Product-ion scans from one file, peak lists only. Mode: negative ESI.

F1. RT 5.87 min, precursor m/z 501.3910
#mz	Relative
501.391	100.0

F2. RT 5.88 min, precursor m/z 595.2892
#mz	Relative
595.289	100.0

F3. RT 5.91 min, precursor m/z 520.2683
#mz	Relative
520.268	100.0

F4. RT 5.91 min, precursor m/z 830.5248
#mz	Relative
830.525	100.0
826.530	16.1
827.533	7.8

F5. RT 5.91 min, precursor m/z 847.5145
#mz	Relative
847.515	100.0

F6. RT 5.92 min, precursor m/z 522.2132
#mz	Relative
522.213	100.0

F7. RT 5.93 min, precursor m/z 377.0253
#mz	Relative
377.025	100.0
126.905	69.7
333.036	31.9
202.079	9.2
265.148	2.3

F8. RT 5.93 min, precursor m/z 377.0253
#mz	Relative
377.025	100.0

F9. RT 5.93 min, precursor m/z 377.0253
#mz	Relative
377.025	100.0
126.905	63.0
333.036	29.4
202.079	13.1
203.082	2.3
177.128	1.3
202.055	0.8

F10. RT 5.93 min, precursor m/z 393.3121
#mz	Relative
393.312	100.0

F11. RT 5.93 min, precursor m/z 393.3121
#mz	Relative
393.312	100.0
349.286	42.5

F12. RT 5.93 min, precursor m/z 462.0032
#mz	Relative
377.026	100.0
126.905	50.3
462.004	47.8

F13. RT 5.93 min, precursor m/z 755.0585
#mz	Relative
755.058	100.0

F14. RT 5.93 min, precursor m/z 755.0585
#mz	Relative
377.025	100.0
126.905	48.5
724.498	47.7
711.468	45.2

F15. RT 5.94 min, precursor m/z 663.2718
#mz	Relative
352.118	100.0
176.035	81.8
175.027	70.6
353.125	54.2
309.112	21.6
422.196	16.5
148.040	12.5
175.076	11.8
202.079	7.1
283.048	6.5
325.107	6.5

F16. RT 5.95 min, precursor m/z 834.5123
#mz	Relative
834.512	100.0

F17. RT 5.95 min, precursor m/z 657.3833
#mz	Relative
657.384	100.0
594.387	13.8
202.079	6.7
73.044	4.9
476.280	2.6
313.188	2.6

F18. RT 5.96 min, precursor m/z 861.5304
#mz	Relative
861.530	100.0

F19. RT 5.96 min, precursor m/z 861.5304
#mz	Relative
861.531	100.0
724.498	66.1
798.535	30.8
426.272	24.5
754.509	20.9
725.501	7.5
327.240	6.0
172.073	5.5
202.079	4.0
799.537	3.8
768.526	3.5
235.181	3.0
297.219	2.7
736.499	2.6
384.262	2.6
755.513	2.4
270.218	2.3
115.051	2.3
595.288	1.9

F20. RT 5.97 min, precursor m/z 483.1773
#mz	Relative
483.177	100.0

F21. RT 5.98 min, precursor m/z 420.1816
#mz	Relative
420.182	100.0

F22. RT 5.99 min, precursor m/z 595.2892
#mz	Relative
595.289	100.0

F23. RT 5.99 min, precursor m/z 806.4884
#mz	Relative
806.488	100.0

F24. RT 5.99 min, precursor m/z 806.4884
#mz	Relative
681.456	100.0
806.488	89.5
725.482	54.7
663.445	29.7
382.246	11.8
383.229	11.6
788.478	10.6
296.198	9.6
682.459	8.3
297.219	6.1
202.079	5.5
270.219	5.1
339.240	4.9
726.485	4.3
355.236	4.1
327.240	3.5

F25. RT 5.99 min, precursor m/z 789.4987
#mz	Relative
725.483	100.0
681.456	92.0
682.459	26.3
663.445	25.4
726.486	24.5
383.230	16.1
202.079	15.6
382.246	13.7

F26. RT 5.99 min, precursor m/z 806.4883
#mz	Relative
681.456	100.0
806.489	81.0
725.483	47.4
663.446	29.9
382.246	12.9
383.230	12.4
296.198	9.9
682.459	9.1
788.478	8.7
297.219	5.4
202.079	5.2
270.219	5.1
726.485	5.0
339.240	4.8
355.235	4.3

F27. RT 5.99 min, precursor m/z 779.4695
#mz	Relative
779.470	100.0

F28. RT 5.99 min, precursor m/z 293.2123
#mz	Relative
293.212	100.0

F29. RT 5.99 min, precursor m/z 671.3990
#mz	Relative
671.395	100.0
608.403	13.5
202.079	9.4
160.991	5.2
255.233	5.0
341.220	4.0

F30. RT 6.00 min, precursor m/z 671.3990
#mz	Relative
671.394	100.0
608.403	12.3
255.233	6.3
341.219	3.5
391.225	2.9
152.996	2.7
483.355	2.4
202.079	2.4
279.233	2.3

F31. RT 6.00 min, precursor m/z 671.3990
#mz	Relative
671.391	100.0
608.403	12.8
202.079	10.9
255.233	9.9
391.225	5.9
160.990	5.4

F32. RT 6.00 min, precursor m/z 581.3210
#mz	Relative
61.988	100.0
581.321	67.1
504.310	4.3
202.079	4.3
279.233	3.8

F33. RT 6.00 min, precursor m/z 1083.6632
#mz	Relative
564.330	100.0
504.309	93.2
279.233	88.2
1083.662	15.6
565.333	6.5
505.316	5.4
280.236	3.7
1023.640	2.8
242.079	2.5
202.079	1.6

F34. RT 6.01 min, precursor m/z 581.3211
#mz	Relative
61.988	100.0
581.321	61.5
202.079	5.2
504.310	4.8
279.233	3.5

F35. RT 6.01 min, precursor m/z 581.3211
#mz	Relative
61.988	100.0
581.321	66.2
504.309	4.4
279.233	3.7
202.079	2.7

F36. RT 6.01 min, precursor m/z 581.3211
#mz	Relative
61.988	100.0
581.321	67.4
504.310	4.3
279.233	3.5
202.079	2.7

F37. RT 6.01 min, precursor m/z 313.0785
#mz	Relative
313.079	100.0

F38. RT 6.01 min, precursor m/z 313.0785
#mz	Relative
91.022	100.0
297.047	7.7
202.079	7.6
74.991	6.5

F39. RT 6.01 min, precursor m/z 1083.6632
#mz	Relative
504.310	100.0
564.331	99.3
279.233	93.2
1083.664	14.0
565.334	6.7
505.317	6.1
280.236	4.3
242.080	2.6

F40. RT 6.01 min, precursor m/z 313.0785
#mz	Relative
91.022	100.0
74.991	7.8
297.048	7.8
202.079	6.0

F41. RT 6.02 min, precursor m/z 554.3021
#mz	Relative
554.302	100.0

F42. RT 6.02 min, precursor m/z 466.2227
#mz	Relative
466.223	100.0

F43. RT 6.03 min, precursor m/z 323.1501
#mz	Relative
323.150	100.0

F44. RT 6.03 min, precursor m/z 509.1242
#mz	Relative
254.058	100.0
509.124	54.4
202.079	2.8
255.061	2.0

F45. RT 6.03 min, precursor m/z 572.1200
#mz	Relative
509.124	100.0
254.058	99.7
510.127	6.3
202.079	3.4
61.988	3.4
255.062	3.3

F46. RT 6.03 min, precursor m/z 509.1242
#mz	Relative
509.124	100.0

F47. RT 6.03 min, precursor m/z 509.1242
#mz	Relative
254.059	100.0
509.124	64.9
202.079	9.2
255.061	1.4
203.083	1.4
472.890	1.1

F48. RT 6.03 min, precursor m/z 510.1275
#mz	Relative
254.059	100.0
510.128	98.4
255.062	92.8
202.079	4.7
256.065	1.3

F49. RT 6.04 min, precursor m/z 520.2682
#mz	Relative
520.268	100.0

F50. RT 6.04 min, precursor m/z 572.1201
#mz	Relative
509.124	100.0
254.059	93.7
202.079	7.2
510.128	4.9
255.062	3.2
61.988	2.6

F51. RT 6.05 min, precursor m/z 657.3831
#mz	Relative
657.383	100.0
476.278	12.2
594.387	11.5
202.079	9.3
279.233	6.1
621.407	5.3
73.043	4.9
